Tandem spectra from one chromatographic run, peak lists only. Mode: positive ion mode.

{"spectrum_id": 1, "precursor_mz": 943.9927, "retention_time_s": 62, "msms": [[249.158, 74], [424.473, 81], [657.606, 64], [721.344, 83], [769.339, 70], [814.345, 156], [838.304, 91], [865.537, 63], [883.708, 64], [944.000, 999]]}

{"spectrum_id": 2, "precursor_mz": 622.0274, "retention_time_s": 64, "msms": [[226.972, 88], [284.776, 126], [293.136, 86], [365.187, 82], [455.982, 114], [475.897, 79], [492.997, 87], [518.918, 82], [540.005, 93], [622.032, 999]]}

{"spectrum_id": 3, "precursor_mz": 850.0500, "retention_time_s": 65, "msms": [[394.895, 80], [454.794, 65], [496.999, 81], [564.604, 60], [583.973, 82], [602.263, 83], [630.800, 108], [807.997, 999], [808.996, 254], [810.016, 91]]}

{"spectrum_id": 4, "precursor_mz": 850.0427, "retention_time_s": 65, "msms": [[563.864, 64], [588.786, 70], [608.142, 117], [626.984, 65], [633.948, 61], [640.881, 78], [764.795, 76], [807.997, 999], [809.001, 195], [848.011, 61]]}

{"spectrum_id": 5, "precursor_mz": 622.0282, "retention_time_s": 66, "msms": [[307.822, 87], [383.883, 108], [394.009, 95], [412.841, 72], [441.383, 79], [452.847, 91], [465.258, 82], [472.984, 93], [540.016, 99], [622.027, 999]]}

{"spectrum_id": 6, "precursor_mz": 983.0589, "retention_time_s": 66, "msms": [[249.158, 112], [602.617, 98], [628.838, 77], [665.604, 98], [752.772, 99], [757.900, 102], [773.396, 77], [809.738, 80], [922.005, 999], [923.019, 356]]}

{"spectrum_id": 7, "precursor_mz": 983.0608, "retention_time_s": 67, "msms": [[235.091, 132], [256.823, 122], [538.953, 92], [705.658, 110], [764.714, 111], [792.758, 137], [922.016, 999], [922.376, 93], [923.058, 84], [924.060, 86]]}

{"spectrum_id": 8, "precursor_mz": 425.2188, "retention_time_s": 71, "msms": [[200.126, 121], [249.158, 999], [250.157, 172], [260.952, 67], [262.857, 98], [262.999, 61], [265.067, 68], [265.906, 94], [311.991, 53]]}

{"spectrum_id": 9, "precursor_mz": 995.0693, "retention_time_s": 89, "msms": [[234.999, 97], [582.770, 92], [743.770, 115], [757.518, 117], [774.708, 124], [783.717, 144], [788.766, 94], [801.456, 105], [858.825, 94], [922.012, 999]]}

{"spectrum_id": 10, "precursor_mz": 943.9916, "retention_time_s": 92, "msms": [[216.074, 70], [517.904, 76], [534.969, 70], [620.339, 76], [640.866, 105], [670.423, 61], [728.039, 99], [740.702, 61], [797.030, 64], [943.993, 999]]}

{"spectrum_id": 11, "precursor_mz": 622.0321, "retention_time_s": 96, "msms": [[245.925, 137], [270.922, 94], [312.044, 119], [343.190, 117], [350.381, 83], [475.978, 99], [477.986, 103], [528.876, 81], [541.025, 83], [622.029, 999]]}

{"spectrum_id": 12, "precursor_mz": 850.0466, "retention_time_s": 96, "msms": [[241.091, 75], [295.009, 94], [375.970, 91], [502.782, 79], [584.845, 75], [655.802, 79], [673.180, 78], [778.192, 108], [808.005, 999], [808.999, 158]]}

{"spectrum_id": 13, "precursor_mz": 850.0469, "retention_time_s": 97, "msms": [[271.108, 76], [297.219, 80], [508.880, 65], [517.869, 87], [540.616, 64], [721.326, 69], [775.201, 64], [808.009, 999], [808.999, 385], [809.982, 85]]}

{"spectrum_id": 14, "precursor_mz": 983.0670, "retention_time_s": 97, "msms": [[259.936, 77], [345.970, 79], [695.790, 91], [704.756, 73], [733.769, 114], [814.587, 77], [862.876, 89], [922.012, 999], [923.000, 309], [944.089, 101]]}

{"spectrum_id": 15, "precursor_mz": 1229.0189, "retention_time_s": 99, "msms": [[427.119, 179], [428.815, 50], [762.878, 89], [798.941, 129], [874.584, 139], [885.184, 141], [908.616, 129], [921.071, 141], [1063.837, 71], [1229.016, 999]]}

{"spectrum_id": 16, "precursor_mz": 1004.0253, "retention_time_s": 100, "msms": [[346.945, 120], [442.487, 174], [630.977, 95], [687.851, 84], [797.992, 92], [850.820, 87], [923.032, 123], [943.995, 999], [945.005, 369], [945.999, 95]]}

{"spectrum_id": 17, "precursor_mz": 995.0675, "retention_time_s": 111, "msms": [[474.878, 90], [512.907, 79], [553.977, 79], [616.696, 105], [622.821, 115], [631.786, 88], [798.882, 116], [804.913, 90], [922.004, 999], [923.004, 322]]}

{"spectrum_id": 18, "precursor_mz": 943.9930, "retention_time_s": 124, "msms": [[370.267, 83], [560.884, 77], [578.984, 79], [582.890, 70], [591.061, 75], [628.528, 83], [632.395, 111], [693.836, 72], [703.848, 70], [943.994, 999]]}

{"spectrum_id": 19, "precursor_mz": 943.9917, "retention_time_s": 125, "msms": [[211.092, 77], [337.009, 75], [413.473, 113], [432.930, 76], [552.876, 69], [558.946, 77], [563.909, 84], [607.012, 72], [657.956, 97], [943.999, 999]]}

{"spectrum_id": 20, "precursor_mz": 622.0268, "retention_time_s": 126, "msms": [[313.025, 72], [370.874, 82], [383.965, 104], [395.482, 69], [453.939, 75], [467.092, 71], [525.217, 86], [540.007, 136], [558.021, 68], [622.032, 999]]}

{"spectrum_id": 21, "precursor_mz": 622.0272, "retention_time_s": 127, "msms": [[298.878, 111], [318.901, 118], [331.025, 167], [332.985, 111], [352.036, 105], [355.193, 113], [493.934, 124], [500.435, 122], [540.007, 348], [622.031, 999]]}

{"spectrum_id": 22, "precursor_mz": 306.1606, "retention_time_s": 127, "msms": [[169.008, 759], [188.033, 903], [204.906, 605], [217.966, 846], [245.070, 413], [267.044, 999], [271.933, 653]]}

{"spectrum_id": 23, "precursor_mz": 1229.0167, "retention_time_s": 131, "msms": [[688.922, 105], [820.703, 116], [828.291, 165], [885.249, 98], [903.555, 120], [904.686, 133], [1007.709, 87], [1097.013, 156], [1138.757, 80], [1229.007, 999]]}

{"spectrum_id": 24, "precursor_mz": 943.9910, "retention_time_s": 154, "msms": [[225.113, 93], [301.073, 113], [451.480, 119], [516.736, 73], [604.345, 123], [704.881, 89], [723.047, 98], [770.211, 78], [789.993, 82], [943.987, 999]]}

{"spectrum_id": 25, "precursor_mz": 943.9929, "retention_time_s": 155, "msms": [[301.074, 179], [474.944, 134], [494.839, 94], [514.879, 99], [516.770, 106], [516.893, 71], [647.192, 77], [648.867, 77], [723.972, 68], [943.986, 999]]}

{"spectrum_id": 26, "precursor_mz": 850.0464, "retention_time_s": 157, "msms": [[301.070, 94], [323.053, 75], [411.940, 68], [481.027, 111], [482.913, 66], [508.862, 74], [647.206, 63], [675.978, 124], [807.997, 999], [809.022, 104]]}

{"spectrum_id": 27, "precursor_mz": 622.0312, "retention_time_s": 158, "msms": [[234.070, 93], [368.000, 107], [408.014, 91], [417.915, 110], [431.053, 131], [458.003, 154], [478.009, 104], [511.021, 90], [540.003, 366], [622.026, 999]]}

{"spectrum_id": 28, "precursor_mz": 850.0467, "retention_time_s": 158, "msms": [[285.074, 74], [317.002, 80], [323.056, 113], [451.954, 80], [465.025, 108], [610.885, 65], [677.022, 76], [807.996, 999], [809.000, 160], [850.052, 69]]}

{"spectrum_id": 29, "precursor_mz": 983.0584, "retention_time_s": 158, "msms": [[301.070, 116], [570.748, 94], [573.958, 99], [634.903, 103], [682.974, 103], [723.626, 128], [743.327, 100], [867.980, 95], [922.003, 999], [923.003, 158]]}

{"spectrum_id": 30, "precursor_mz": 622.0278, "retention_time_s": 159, "msms": [[194.999, 121], [353.052, 104], [358.931, 133], [375.285, 99], [396.926, 149], [444.956, 104], [464.036, 107], [490.955, 107], [540.005, 242], [622.025, 999]]}

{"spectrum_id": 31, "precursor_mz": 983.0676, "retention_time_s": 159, "msms": [[279.119, 84], [358.901, 110], [567.950, 105], [578.904, 78], [590.269, 85], [654.141, 88], [693.906, 79], [777.146, 90], [922.010, 999], [923.004, 502]]}

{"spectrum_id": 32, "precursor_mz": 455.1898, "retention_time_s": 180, "msms": [[215.060, 111], [231.113, 107], [238.908, 106], [239.087, 999], [309.042, 127], [310.831, 127], [316.972, 104], [332.952, 130], [350.986, 146], [358.392, 108]]}

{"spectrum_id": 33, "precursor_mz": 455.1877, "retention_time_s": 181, "msms": [[239.088, 999], [240.095, 132], [302.008, 62], [315.876, 100], [318.956, 57], [350.023, 49], [394.932, 62], [402.999, 45], [411.310, 65], [414.137, 57]]}

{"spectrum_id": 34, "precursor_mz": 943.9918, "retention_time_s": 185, "msms": [[239.090, 86], [262.076, 97], [426.686, 82], [428.953, 65], [491.816, 86], [573.891, 79], [789.992, 81], [830.012, 68], [903.004, 77], [943.981, 999]]}

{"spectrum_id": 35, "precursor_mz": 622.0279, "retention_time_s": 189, "msms": [[216.080, 205], [337.203, 177], [395.960, 155], [412.853, 145], [451.132, 181], [455.433, 213], [477.984, 153], [540.003, 175], [549.088, 200], [622.030, 999]]}

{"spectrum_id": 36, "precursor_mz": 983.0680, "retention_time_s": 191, "msms": [[529.744, 84], [564.905, 107], [604.705, 93], [613.064, 90], [658.764, 114], [722.963, 82], [776.770, 96], [922.016, 999], [923.016, 224], [944.013, 137]]}

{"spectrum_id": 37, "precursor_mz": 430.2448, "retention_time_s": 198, "msms": [[216.125, 999], [217.127, 93], [242.136, 226], [252.958, 92], [272.949, 148], [275.962, 89], [281.156, 87], [285.131, 79], [288.949, 167], [307.953, 83]]}

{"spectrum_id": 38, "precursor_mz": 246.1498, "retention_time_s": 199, "msms": [[187.101, 193], [215.776, 173], [225.017, 107], [230.149, 102], [237.144, 999], [238.142, 150], [246.148, 621]]}

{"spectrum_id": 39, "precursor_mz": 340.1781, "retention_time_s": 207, "msms": [[195.124, 620], [224.099, 802], [230.980, 999], [253.142, 613], [256.276, 620], [279.155, 651], [282.274, 674], [301.900, 605], [303.104, 931], [315.656, 825]]}

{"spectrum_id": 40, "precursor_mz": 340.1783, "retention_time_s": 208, "msms": [[180.090, 670], [187.114, 670], [225.022, 999], [250.932, 660], [251.261, 700], [261.102, 494], [261.145, 762], [279.075, 865], [320.934, 453], [322.209, 433]]}

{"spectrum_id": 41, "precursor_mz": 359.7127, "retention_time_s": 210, "msms": [[183.078, 486], [202.106, 344], [218.098, 578], [262.122, 402], [277.098, 773], [282.917, 394], [287.145, 344], [315.162, 536], [337.167, 999], [342.238, 333]]}

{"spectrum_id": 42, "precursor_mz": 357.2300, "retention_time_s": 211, "msms": [[174.070, 419], [202.105, 456], [216.123, 999], [217.126, 814], [224.999, 329], [227.097, 477], [241.115, 465], [321.213, 399], [337.671, 432], [350.236, 539]]}

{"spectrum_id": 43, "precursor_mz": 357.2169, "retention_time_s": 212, "msms": [[196.090, 226], [202.107, 428], [216.121, 999], [251.098, 130], [252.172, 123], [321.079, 138], [324.214, 235], [333.349, 121], [337.170, 580], [355.284, 148]]}

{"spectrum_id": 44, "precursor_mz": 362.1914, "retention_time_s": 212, "msms": [[189.969, 401], [206.007, 401], [234.146, 491], [251.997, 486], [265.134, 406], [277.052, 513], [325.178, 390], [358.966, 337], [359.684, 999], [360.185, 486]]}

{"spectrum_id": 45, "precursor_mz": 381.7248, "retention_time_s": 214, "msms": [[175.033, 475], [189.044, 443], [201.007, 924], [231.025, 537], [245.079, 456], [258.751, 450], [266.859, 574], [355.191, 437], [359.688, 999], [364.086, 587]]}

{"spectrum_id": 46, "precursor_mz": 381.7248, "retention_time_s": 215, "msms": [[218.098, 269], [284.133, 307], [300.143, 214], [323.201, 244], [337.172, 432], [359.184, 999], [359.686, 364], [363.179, 339], [365.149, 250], [376.197, 228]]}

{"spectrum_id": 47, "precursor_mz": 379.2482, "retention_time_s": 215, "msms": [[202.103, 245], [225.158, 317], [241.039, 323], [259.028, 287], [260.944, 379], [298.924, 251], [347.139, 281], [359.185, 999], [360.185, 362], [364.246, 255]]}

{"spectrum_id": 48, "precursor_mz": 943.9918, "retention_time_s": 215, "msms": [[261.179, 113], [277.111, 93], [453.219, 119], [479.005, 94], [700.124, 94], [701.943, 94], [719.962, 103], [720.108, 92], [773.944, 105], [943.992, 999]]}

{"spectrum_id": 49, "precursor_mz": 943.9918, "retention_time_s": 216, "msms": [[337.100, 127], [510.805, 102], [517.837, 130], [567.976, 120], [590.917, 130], [616.608, 90], [644.339, 137], [890.521, 121], [926.654, 99], [943.996, 999]]}

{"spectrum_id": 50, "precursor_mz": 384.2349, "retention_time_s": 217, "msms": [[178.116, 124], [183.151, 528], [184.146, 157], [205.130, 999], [211.127, 165], [227.183, 111], [251.079, 149], [258.123, 192], [314.852, 114], [323.068, 152]]}

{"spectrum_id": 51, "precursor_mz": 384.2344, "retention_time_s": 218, "msms": [[175.119, 80], [183.150, 430], [184.157, 163], [203.116, 100], [205.132, 999], [216.959, 114], [264.992, 87], [272.917, 92], [313.119, 100], [328.985, 90]]}

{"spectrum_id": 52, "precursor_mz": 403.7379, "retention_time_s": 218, "msms": [[222.150, 474], [240.114, 905], [262.120, 418], [273.025, 418], [277.095, 999], [284.133, 457], [345.227, 461], [381.190, 790], [381.701, 508], [388.118, 418]]}

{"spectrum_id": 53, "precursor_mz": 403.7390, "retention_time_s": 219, "msms": [[204.853, 506], [213.130, 493], [258.890, 418], [262.120, 599], [284.138, 790], [324.849, 441], [359.184, 488], [375.193, 595], [381.192, 999], [381.705, 586]]}

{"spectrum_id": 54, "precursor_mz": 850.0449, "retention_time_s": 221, "msms": [[256.827, 99], [474.974, 98], [519.033, 96], [569.074, 102], [600.744, 93], [640.162, 81], [656.627, 105], [738.749, 77], [808.006, 999], [809.001, 146]]}

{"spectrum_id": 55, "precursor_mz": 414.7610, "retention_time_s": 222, "msms": [[169.138, 446], [177.109, 483], [233.079, 999], [243.118, 462], [300.985, 354], [305.018, 365], [335.172, 628], [380.195, 424], [390.911, 510], [399.111, 440]]}

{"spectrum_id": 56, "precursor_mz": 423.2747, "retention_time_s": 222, "msms": [[211.104, 626], [236.130, 645], [247.981, 752], [305.130, 797], [307.103, 702], [322.121, 670], [347.164, 841], [352.064, 683], [352.997, 632], [403.211, 999]]}

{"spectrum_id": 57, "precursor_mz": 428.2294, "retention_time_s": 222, "msms": [[197.141, 88], [329.064, 72], [337.915, 71], [347.173, 111], [403.226, 78], [403.714, 99], [425.221, 322], [425.720, 189], [426.223, 106], [428.229, 999]]}

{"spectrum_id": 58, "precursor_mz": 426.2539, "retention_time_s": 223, "msms": [[196.090, 778], [205.134, 649], [251.155, 515], [261.130, 999], [269.024, 533], [306.152, 607], [313.204, 539], [389.035, 521], [397.745, 594], [419.280, 594]]}

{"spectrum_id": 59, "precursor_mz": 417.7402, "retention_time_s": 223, "msms": [[217.091, 728], [223.959, 672], [224.165, 681], [234.082, 999], [268.974, 598], [303.212, 672], [359.733, 681], [371.045, 850], [371.199, 625], [372.695, 840]]}

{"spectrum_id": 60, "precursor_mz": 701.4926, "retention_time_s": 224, "msms": [[220.040, 43], [231.897, 34], [248.961, 37], [310.982, 38], [429.052, 42], [477.895, 42], [523.023, 43], [550.920, 38], [647.972, 41], [701.491, 999]]}

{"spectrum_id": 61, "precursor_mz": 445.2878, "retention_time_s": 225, "msms": [[209.103, 631], [220.126, 753], [228.164, 663], [262.124, 958], [295.190, 729], [309.202, 679], [327.163, 999], [335.951, 614], [407.034, 598], [409.011, 786]]}

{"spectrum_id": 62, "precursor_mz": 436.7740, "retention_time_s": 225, "msms": [[178.119, 611], [220.983, 798], [223.052, 597], [258.942, 619], [263.058, 999], [303.202, 574], [305.088, 604], [305.168, 745], [384.816, 738], [406.134, 544]]}

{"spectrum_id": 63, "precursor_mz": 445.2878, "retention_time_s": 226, "msms": [[202.110, 658], [221.012, 924], [241.116, 999], [265.170, 782], [271.133, 774], [347.123, 782], [357.025, 866], [392.436, 724], [425.210, 641], [437.244, 941]]}

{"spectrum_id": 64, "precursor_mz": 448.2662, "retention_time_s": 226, "msms": [[264.973, 645], [271.998, 451], [296.953, 409], [337.173, 405], [337.661, 396], [350.193, 421], [358.037, 417], [419.223, 493], [437.238, 481], [448.263, 999]]}

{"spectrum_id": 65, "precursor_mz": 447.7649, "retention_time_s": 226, "msms": [[221.137, 933], [231.028, 896], [238.972, 905], [254.041, 924], [262.125, 905], [292.946, 999], [297.133, 822], [331.170, 849], [332.975, 989], [337.203, 905]]}

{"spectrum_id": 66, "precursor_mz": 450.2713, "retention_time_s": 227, "msms": [[237.014, 319], [256.939, 392], [288.993, 347], [313.030, 336], [334.023, 382], [359.990, 368], [391.178, 340], [398.776, 441], [447.229, 374], [448.240, 999]]}

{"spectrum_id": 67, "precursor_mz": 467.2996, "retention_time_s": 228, "msms": [[177.125, 856], [202.040, 785], [239.151, 731], [240.902, 785], [272.072, 999], [295.839, 937], [331.173, 830], [380.900, 705], [435.222, 740], [443.127, 758]]}

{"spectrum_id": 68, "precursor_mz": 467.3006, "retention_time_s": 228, "msms": [[195.133, 674], [214.994, 763], [218.094, 650], [221.141, 877], [225.123, 682], [240.975, 666], [300.013, 999], [362.242, 788], [364.916, 779], [444.027, 763]]}

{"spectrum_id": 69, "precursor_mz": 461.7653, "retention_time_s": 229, "msms": [[178.131, 752], [244.125, 651], [272.845, 596], [315.059, 641], [321.003, 715], [335.188, 760], [371.994, 724], [389.230, 999], [390.319, 605], [427.044, 861]]}

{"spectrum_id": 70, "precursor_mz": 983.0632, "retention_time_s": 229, "msms": [[258.078, 159], [514.896, 121], [587.630, 165], [606.907, 136], [612.116, 164], [634.511, 149], [690.659, 126], [921.935, 117], [922.005, 999], [923.017, 347]]}

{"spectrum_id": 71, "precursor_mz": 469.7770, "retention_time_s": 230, "msms": [[199.095, 644], [298.976, 735], [302.042, 653], [306.149, 859], [326.976, 942], [327.210, 693], [347.165, 999], [350.164, 900], [378.962, 693], [391.197, 603]]}

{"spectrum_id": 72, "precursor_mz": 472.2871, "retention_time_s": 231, "msms": [[210.112, 526], [243.987, 473], [289.140, 409], [349.976, 500], [350.916, 420], [379.021, 622], [387.427, 505], [413.259, 404], [469.744, 999], [470.759, 696]]}

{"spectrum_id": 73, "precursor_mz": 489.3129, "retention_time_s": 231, "msms": [[168.093, 827], [177.108, 445], [243.128, 999], [262.135, 573], [326.092, 649], [352.059, 713], [353.213, 585], [373.237, 598], [373.905, 445], [375.193, 484]]}

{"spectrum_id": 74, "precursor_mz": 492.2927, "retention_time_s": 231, "msms": [[166.088, 733], [181.014, 648], [195.124, 983], [239.084, 462], [261.128, 701], [264.114, 494], [265.167, 563], [305.145, 601], [375.195, 468], [469.745, 999]]}

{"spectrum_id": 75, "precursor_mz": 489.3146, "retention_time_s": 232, "msms": [[177.113, 913], [218.099, 708], [221.141, 677], [260.050, 755], [316.934, 700], [331.183, 999], [349.183, 677], [421.119, 724], [469.243, 779], [479.245, 818]]}

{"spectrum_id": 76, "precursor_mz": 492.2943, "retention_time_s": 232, "msms": [[203.021, 761], [326.173, 743], [349.181, 787], [375.195, 734], [384.040, 867], [386.882, 999], [411.183, 796], [433.215, 743], [437.263, 946], [469.251, 991]]}

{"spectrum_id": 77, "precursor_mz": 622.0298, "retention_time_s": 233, "msms": [[229.182, 63], [279.008, 65], [291.185, 59], [338.988, 95], [426.844, 59], [438.955, 66], [477.987, 70], [558.015, 99], [582.327, 150], [622.029, 999]]}

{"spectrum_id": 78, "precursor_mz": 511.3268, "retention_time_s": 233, "msms": [[194.148, 735], [253.147, 999], [265.167, 799], [327.982, 820], [342.209, 785], [350.867, 657], [353.094, 671], [419.238, 720], [451.501, 678], [481.263, 820]]}

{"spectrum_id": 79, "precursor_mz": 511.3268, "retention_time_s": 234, "msms": [[220.069, 709], [233.078, 666], [239.143, 751], [252.912, 658], [308.908, 897], [313.066, 683], [330.006, 777], [435.218, 888], [466.707, 828], [491.250, 999]]}

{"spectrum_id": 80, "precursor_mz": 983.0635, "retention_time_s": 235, "msms": [[301.030, 139], [338.098, 101], [373.215, 113], [742.911, 100], [756.890, 127], [805.380, 100], [827.144, 107], [903.241, 93], [922.001, 999], [923.017, 482]]}

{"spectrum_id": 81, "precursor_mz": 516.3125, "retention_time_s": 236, "msms": [[240.114, 836], [242.936, 891], [308.985, 999], [328.159, 619], [339.114, 728], [360.835, 689], [399.022, 767], [432.482, 728], [509.910, 589], [513.277, 790]]}

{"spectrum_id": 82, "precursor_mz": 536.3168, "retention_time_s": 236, "msms": [[188.101, 924], [243.126, 887], [287.155, 999], [310.956, 797], [331.176, 856], [373.001, 736], [375.200, 691], [385.008, 684], [438.222, 706], [523.277, 654]]}

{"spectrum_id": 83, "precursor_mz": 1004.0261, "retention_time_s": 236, "msms": [[397.335, 135], [510.041, 162], [579.484, 102], [664.860, 108], [706.888, 102], [738.039, 105], [834.911, 143], [943.995, 999], [944.310, 106], [944.987, 187]]}

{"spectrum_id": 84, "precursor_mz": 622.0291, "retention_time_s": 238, "msms": [[414.833, 103], [415.990, 113], [456.006, 202], [465.984, 116], [477.995, 108], [494.993, 108], [527.002, 106], [540.002, 320], [558.010, 170], [622.029, 999]]}

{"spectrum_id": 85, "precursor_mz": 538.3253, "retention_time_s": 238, "msms": [[259.079, 598], [286.950, 901], [312.034, 999], [334.974, 620], [337.100, 613], [349.409, 628], [378.895, 628], [386.063, 719], [421.481, 681], [535.805, 764]]}

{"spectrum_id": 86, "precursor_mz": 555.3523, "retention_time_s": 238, "msms": [[177.109, 635], [219.124, 643], [259.946, 472], [331.174, 486], [390.901, 779], [406.908, 999], [416.255, 572], [419.237, 419], [422.805, 446], [535.295, 508]]}

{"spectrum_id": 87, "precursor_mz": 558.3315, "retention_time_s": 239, "msms": [[177.113, 541], [188.104, 766], [221.134, 536], [388.902, 455], [390.898, 524], [392.897, 565], [407.919, 532], [408.913, 999], [507.287, 610], [525.279, 479]]}

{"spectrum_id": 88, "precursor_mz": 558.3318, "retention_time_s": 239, "msms": [[177.119, 564], [223.159, 860], [303.141, 597], [326.190, 636], [327.961, 670], [364.966, 625], [376.143, 558], [406.076, 553], [437.248, 999], [466.877, 609]]}

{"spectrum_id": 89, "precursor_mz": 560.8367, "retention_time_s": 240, "msms": [[248.921, 586], [342.920, 631], [357.176, 631], [361.186, 606], [377.002, 612], [377.155, 664], [408.719, 599], [416.131, 618], [557.301, 973], [557.811, 999]]}

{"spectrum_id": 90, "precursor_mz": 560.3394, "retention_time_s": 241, "msms": [[219.088, 712], [315.943, 658], [377.030, 643], [380.007, 697], [392.853, 627], [419.930, 914], [440.099, 697], [452.032, 658], [475.235, 712], [557.305, 999]]}

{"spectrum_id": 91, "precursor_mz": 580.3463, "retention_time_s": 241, "msms": [[177.117, 892], [240.111, 731], [295.195, 637], [327.041, 643], [331.050, 771], [331.171, 610], [346.127, 603], [366.045, 825], [373.197, 610], [569.316, 999]]}

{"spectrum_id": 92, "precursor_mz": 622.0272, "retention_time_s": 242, "msms": [[218.075, 100], [344.194, 91], [354.396, 108], [361.006, 77], [404.203, 104], [411.051, 77], [467.863, 90], [496.922, 78], [539.999, 117], [622.028, 999]]}

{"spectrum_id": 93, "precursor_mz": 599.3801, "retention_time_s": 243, "msms": [[177.114, 999], [283.173, 574], [313.880, 592], [359.992, 526], [364.933, 586], [366.226, 502], [368.976, 497], [371.233, 515], [373.893, 557], [419.213, 592]]}

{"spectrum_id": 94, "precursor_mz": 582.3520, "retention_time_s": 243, "msms": [[298.905, 435], [360.193, 387], [381.889, 397], [452.460, 459], [470.843, 502], [511.070, 569], [579.311, 421], [579.810, 999], [579.858, 526], [580.797, 373]]}

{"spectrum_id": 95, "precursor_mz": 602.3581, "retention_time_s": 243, "msms": [[175.101, 999], [214.883, 534], [220.029, 691], [223.104, 590], [253.051, 503], [286.823, 484], [408.027, 647], [459.281, 553], [505.892, 503], [579.316, 559]]}

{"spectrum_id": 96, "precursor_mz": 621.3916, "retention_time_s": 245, "msms": [[199.122, 999], [245.136, 753], [339.964, 737], [345.073, 941], [393.216, 679], [448.937, 827], [450.801, 679], [458.991, 819], [540.018, 811], [576.442, 688]]}

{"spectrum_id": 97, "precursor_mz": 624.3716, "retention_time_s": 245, "msms": [[166.088, 181], [177.115, 326], [221.139, 171], [262.138, 211], [287.142, 233], [430.042, 193], [435.183, 157], [529.082, 169], [538.914, 152], [622.029, 999]]}

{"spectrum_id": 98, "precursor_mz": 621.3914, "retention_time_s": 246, "msms": [[272.879, 696], [327.194, 749], [335.218, 812], [370.816, 972], [378.006, 972], [392.953, 749], [459.269, 820], [464.797, 687], [478.000, 999], [619.337, 839]]}

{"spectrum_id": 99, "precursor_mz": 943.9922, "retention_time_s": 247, "msms": [[439.237, 121], [465.837, 74], [684.192, 74], [733.900, 88], [764.827, 63], [825.966, 63], [887.796, 87], [888.998, 76], [929.995, 80], [943.992, 999]]}

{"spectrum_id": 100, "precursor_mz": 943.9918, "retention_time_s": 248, "msms": [[274.136, 124], [361.146, 139], [425.148, 123], [616.938, 108], [663.354, 113], [681.412, 108], [724.132, 140], [729.916, 113], [843.688, 116], [943.981, 999]]}

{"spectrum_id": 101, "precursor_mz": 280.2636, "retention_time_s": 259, "msms": [[189.161, 114], [198.990, 135], [210.223, 150], [221.114, 111], [227.067, 145], [258.941, 137], [268.960, 45], [280.267, 999]]}

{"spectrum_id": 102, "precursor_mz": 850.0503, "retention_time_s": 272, "msms": [[382.423, 100], [529.139, 80], [576.982, 107], [594.729, 85], [636.030, 85], [656.008, 119], [671.362, 80], [684.094, 82], [808.001, 999], [809.017, 143]]}

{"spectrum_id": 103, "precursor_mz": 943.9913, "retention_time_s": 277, "msms": [[276.968, 111], [306.079, 143], [599.842, 98], [620.906, 122], [658.268, 114], [677.823, 98], [716.011, 106], [849.392, 105], [897.059, 95], [943.984, 999]]}

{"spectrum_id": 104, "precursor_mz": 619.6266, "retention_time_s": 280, "msms": [[199.122, 824], [210.117, 999], [218.100, 876], [221.140, 789], [350.179, 859], [389.085, 754], [494.149, 833], [544.722, 762], [559.801, 771], [598.910, 833]]}

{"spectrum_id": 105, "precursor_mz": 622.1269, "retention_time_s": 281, "msms": [[196.082, 779], [207.785, 999], [228.978, 757], [327.196, 870], [339.901, 794], [404.931, 696], [475.535, 764], [495.267, 878], [540.000, 817], [561.109, 787]]}

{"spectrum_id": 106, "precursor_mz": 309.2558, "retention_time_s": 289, "msms": [[182.156, 712], [183.164, 80], [183.982, 54], [185.120, 50], [209.166, 93], [209.190, 48], [210.151, 999], [211.157, 135], [228.233, 53], [309.254, 47]]}

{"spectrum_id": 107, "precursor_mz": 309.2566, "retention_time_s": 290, "msms": [[182.153, 552], [183.161, 148], [209.169, 180], [210.150, 999], [211.111, 261], [211.152, 129], [212.114, 118], [267.131, 93], [292.155, 133], [309.256, 164]]}

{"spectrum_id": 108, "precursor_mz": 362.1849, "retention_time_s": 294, "msms": [[185.010, 859], [203.021, 999], [221.033, 652], [248.116, 935], [251.131, 295], [257.132, 323], [267.090, 544], [285.103, 746], [303.109, 249], [304.112, 270]]}

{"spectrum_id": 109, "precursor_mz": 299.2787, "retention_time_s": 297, "msms": [[186.182, 41], [198.185, 41], [239.247, 300], [240.232, 999], [241.235, 213], [282.251, 263], [299.279, 285]]}

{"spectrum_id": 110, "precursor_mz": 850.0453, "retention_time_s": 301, "msms": [[281.031, 181], [376.699, 153], [491.025, 143], [508.934, 142], [512.116, 178], [646.171, 157], [758.250, 162], [807.998, 999], [809.007, 478], [821.935, 138]]}

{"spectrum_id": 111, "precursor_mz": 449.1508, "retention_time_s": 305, "msms": [[195.998, 69], [225.195, 244], [249.966, 82], [258.088, 60], [337.024, 999], [338.031, 103], [339.021, 80], [393.089, 476], [394.085, 156], [434.938, 60]]}

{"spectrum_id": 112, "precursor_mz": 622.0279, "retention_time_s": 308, "msms": [[217.156, 152], [234.093, 107], [307.935, 114], [373.155, 127], [380.882, 119], [395.194, 128], [410.173, 140], [464.953, 108], [559.297, 119], [622.027, 999]]}

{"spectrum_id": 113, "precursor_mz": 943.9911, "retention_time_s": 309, "msms": [[336.986, 129], [551.068, 224], [606.760, 129], [660.339, 141], [679.299, 129], [745.994, 185], [750.926, 131], [830.099, 162], [884.952, 183], [943.988, 999]]}

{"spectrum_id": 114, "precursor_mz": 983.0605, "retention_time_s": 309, "msms": [[224.856, 133], [226.047, 132], [247.163, 157], [424.149, 150], [675.965, 120], [694.904, 137], [698.826, 142], [862.733, 132], [922.010, 999], [923.031, 224]]}

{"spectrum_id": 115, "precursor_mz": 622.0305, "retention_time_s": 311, "msms": [[185.095, 133], [241.203, 205], [317.160, 143], [322.173, 152], [409.158, 158], [419.024, 167], [439.900, 215], [492.799, 192], [540.010, 268], [622.029, 999]]}

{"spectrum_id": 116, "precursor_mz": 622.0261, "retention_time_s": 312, "msms": [[294.007, 193], [342.934, 201], [350.035, 201], [409.198, 205], [421.184, 186], [422.837, 171], [478.198, 191], [485.856, 199], [540.013, 284], [622.034, 999]]}

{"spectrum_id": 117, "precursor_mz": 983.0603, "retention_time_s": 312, "msms": [[287.088, 110], [340.138, 106], [399.036, 112], [430.062, 115], [555.248, 112], [630.475, 145], [696.124, 108], [706.606, 116], [922.012, 999], [923.009, 374]]}

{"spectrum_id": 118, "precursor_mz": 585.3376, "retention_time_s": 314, "msms": [[202.107, 288], [216.125, 241], [298.203, 90], [324.221, 338], [326.225, 106], [371.216, 999], [372.217, 188], [373.210, 93], [416.230, 112], [585.338, 153]]}

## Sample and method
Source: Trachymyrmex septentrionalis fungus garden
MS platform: maXis
Study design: Fungus garden samples from the ant Trachymyrmex septentrionalis were collected at several sites and extracted for untargeted LC-MS/MS. The data serve as a test set for the Network Annotation Propagation tool, with no experimental comparison.
Sample: material: fungus garden; extract: dichloromethane/methanol; method: C18 reversed phase, ESI, maXis Q-TOF
Project: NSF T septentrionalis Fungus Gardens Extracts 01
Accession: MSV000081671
